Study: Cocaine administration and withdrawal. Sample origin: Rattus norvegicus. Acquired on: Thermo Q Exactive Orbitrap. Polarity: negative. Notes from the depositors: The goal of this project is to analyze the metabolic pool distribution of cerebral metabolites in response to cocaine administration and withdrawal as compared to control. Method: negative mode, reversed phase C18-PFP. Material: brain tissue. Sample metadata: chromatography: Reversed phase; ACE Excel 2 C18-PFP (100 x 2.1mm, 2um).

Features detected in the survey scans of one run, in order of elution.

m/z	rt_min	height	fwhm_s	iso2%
582.3	5.58	2.7e4	2	-
719.6	5.58	2.5e4	4	-
997.4	5.58	2.5e4	2	-
271.2	5.58	2.3e4	2	-
666.3	5.58	2.3e4	8	-
904.9	5.58	2.1e4	3	-
535.5	5.58	2.1e4	4	-
115.0	5.58	1.9e4	2	-
431.4	5.58	1.8e4	2	-
423.7	5.58	1.6e4	4	-
975.6	5.58	1.3e4	2	-
113.0	5.58	1.3e4	4	-
630.9	5.58	1.2e4	4	-
934.8	5.58	1.2e4	1	-
812.3	5.58	1.1e4	3	-
786.5	5.58	1.1e4	6	-
242.3	5.58	1.0e4	5	-
698.2	5.58	1.0e4	3	-
772.5	5.58	6.9e3	3	-
723.3	5.58	6.6e3	6	-
376.6	5.58	6.4e3	6	-
416.3	5.58	3.7e4	2	-
534.4	5.58	3.4e4	2	-
430.8	5.58	3.2e4	1	-
402.4	5.58	3.0e4	2	-
702.4	5.58	2.6e4	2	-
795.7	5.58	2.4e4	4	-
581.6	5.58	2.3e4	3	-
396.5	5.58	2.3e4	4	-
541.9	5.58	1.8e4	3	-
762.8	5.58	1.6e4	4	-
980.5	5.58	1.5e4	4	-
167.0	5.58	1.5e4	5	-
793.2	5.58	1.4e4	3	-
724.6	5.58	1.3e4	2	-
733.5	5.58	1.3e4	2	-
766.6	5.58	1.2e4	2	-
910.0	5.58	1.1e4	7	-
779.9	5.58	1.1e4	5	-
937.4	5.58	9.6e3	1	-
949.9	5.58	9.5e3	4	-
770.9	5.58	8.7e3	3	-
187.2	5.58	7.9e3	2	-
183.1	5.58	7.4e3	10	-
181.0	5.58	7.2e3	11	-
722.2	5.58	6.9e3	2	-
796.9	5.59	3.7e4	2	-
897.1	5.59	3.2e4	7	-
958.2	5.59	2.8e4	1	-
930.8	5.59	2.8e4	4	-
306.4	5.59	2.6e4	4	-
915.4	5.59	2.5e4	6	-
327.3	5.59	2.3e4	2	-
859.4	5.59	2.2e4	5	-
304.4	5.59	2.0e4	2	-
434.3	5.59	1.9e4	3	-
936.9	5.59	1.8e4	3	-
690.6	5.59	1.8e4	10	-
656.2	5.59	1.7e4	5	-
618.9	5.59	1.5e4	6	-
960.1	5.59	1.4e4	3	-
401.1	5.59	1.2e4	4	-
996.8	5.59	1.2e4	6	-
680.5	5.59	1.2e4	7	-
867.2	5.59	1.1e4	4	-
843.9	5.59	1.1e4	8	-
411.4	5.59	1.0e4	3	-
964.4	5.59	1.0e4	3	-
956.8	5.59	9.7e3	2	-
866.2	5.59	9.3e3	3	-
693.6	5.59	9.3e3	5	-
418.5	5.59	9.2e3	3	-
439.4	5.59	8.4e3	5	-
497.6	5.59	7.3e3	4	-
353.4	5.60	3.8e4	3	-
600.5	5.60	3.6e4	3	-
334.4	5.60	3.5e4	4	-
877.3	5.60	3.1e4	4	-
459.4	5.60	2.9e4	3	-
409.3	5.60	2.7e4	2	-
392.9	5.60	2.6e4	3	-
839.7	5.60	2.2e4	3	-
354.4	5.60	2.2e4	4	-
923.8	5.60	2.1e4	5	-
886.7	5.60	2.1e4	4	-
655.2	5.60	1.9e4	1	-
923.1	5.60	1.8e4	4	-
774.8	5.60	1.7e4	2	-
696.6	5.60	1.3e4	4	-
813.4	5.60	1.3e4	6	-
608.9	5.60	1.2e4	5	-
337.3	5.60	1.1e4	3	-
596.6	5.60	9.9e3	4	-
494.6	5.60	9.2e3	3	-
951.8	5.60	8.4e3	8	-
356.5	5.60	7.9e3	4	-
945.3	5.60	3.7e4	2	-
715.6	5.60	3.7e4	2	-
687.4	5.60	3.7e4	2	-
339.3	5.60	3.5e4	2	-
326.3	5.60	3.0e4	3	-
325.3	5.60	2.8e4	3	-
647.9	5.60	2.7e4	2	-
893.7	5.60	2.7e4	2	-
774.2	5.60	2.7e4	4	-
940.3	5.60	2.6e4	4	-
731.7	5.60	2.6e4	3	-
371.1	5.60	2.5e4	2	-
580.3	5.60	2.3e4	3	-
594.5	5.60	2.3e4	2	-
395.4	5.60	2.1e4	3	-
791.7	5.60	1.9e4	3	-
697.5	5.60	1.9e4	4	-
748.3	5.60	1.9e4	2	-
841.5	5.60	1.8e4	2	-
406.6	5.60	1.6e4	3	-
721.7	5.60	1.6e4	2	-
932.3	5.60	1.5e4	2	-
455.2	5.60	1.4e4	3	-
794.2	5.60	1.4e4	5	-
348.4	5.60	1.4e4	4	-
778.4	5.60	1.4e4	2	-
880.2	5.60	1.2e4	3	-
587.2	5.60	1.2e4	6	-
573.5	5.60	1.2e4	2	-
864.5	5.60	1.1e4	6	-
87.0	5.60	1.1e4	3	-
463.5	5.60	1.1e4	4	-
823.7	5.60	1.1e4	4	-
179.2	5.60	9.9e3	4	-
998.3	5.60	8.5e3	6	-
659.1	5.61	3.6e4	4	-
920.6	5.61	2.8e4	3	-
280.4	5.61	2.7e4	6	-
906.0	5.61	2.4e4	2	-
661.8	5.61	2.4e4	4	-
674.6	5.61	2.2e4	2	-
730.3	5.61	2.1e4	2	-
761.6	5.61	2.0e4	5	-
700.7	5.61	2.0e4	3	-
842.5	5.61	2.0e4	4	-
369.2	5.61	1.9e4	3	-
765.6	5.61	1.7e4	5	-
947.4	5.61	1.7e4	4	-
694.7	5.61	1.3e4	2	-
487.2	5.61	1.3e4	3	-
768.6	5.61	1.2e4	4	-
729.6	5.61	1.2e4	8	-
355.5	5.61	1.1e4	4	-
523.5	5.61	9.9e3	4	-
438.3	5.61	9.5e3	6	-
464.3	5.61	9.5e3	2	-
572.2	5.61	9.5e3	2	-
734.6	5.61	8.3e3	5	-
871.2	5.61	8.2e3	3	-
828.3	5.61	6.9e3	4	-
787.6	5.61	6.9e3	3	-
925.9	5.62	3.4e4	3	-
924.9	5.62	3.2e4	3	-
790.1	5.62	2.9e4	2	-
686.9	5.62	2.8e4	4	-
751.5	5.62	2.1e4	2	-
720.7	5.62	2.1e4	3	-
973.5	5.62	1.9e4	2	-
554.3	5.62	1.9e4	3	-
382.1	5.62	1.9e4	2	-
607.8	5.62	1.8e4	2	-
673.5	5.62	1.8e4	3	-
753.6	5.62	1.7e4	3	-
577.4	5.62	1.7e4	5	-
517.7	5.62	1.7e4	4	-
606.7	5.62	1.7e4	5	-
917.2	5.62	1.5e4	3	-
231.2	5.62	1.4e4	2	-
798.3	5.62	1.4e4	9	-
641.4	5.62	1.3e4	3	-
510.5	5.62	1.3e4	3	-
672.4	5.62	1.2e4	6	-
965.7	5.62	1.1e4	2	-
413.4	5.62	1.1e4	4	-
953.5	5.62	1.0e4	9	-
743.4	5.62	9.2e3	3	-
506.2	5.62	9.1e3	4	-
611.6	5.62	8.0e3	4	-
248.4	5.62	7.7e3	3	-
575.6	5.62	7.6e3	3	-
914.5	5.62	2.8e4	6	-
877.6	5.62	1.6e4	2	-
706.7	5.62	1.6e4	10	-
916.1	5.62	1.5e4	8	-
766.5	5.62	1.4e4	2	-
970.0	5.62	1.1e4	6	-
287.2	5.62	1.0e4	2	-
979.5	5.62	6.8e3	7	-
592.0	5.63	3.9e4	2	-
632.8	5.63	2.5e4	10	-
714.4	5.63	2.0e4	11	-
924.5	5.63	1.9e4	3	-
701.7	5.63	1.7e4	4	-
225.3	5.63	1.4e4	3	-
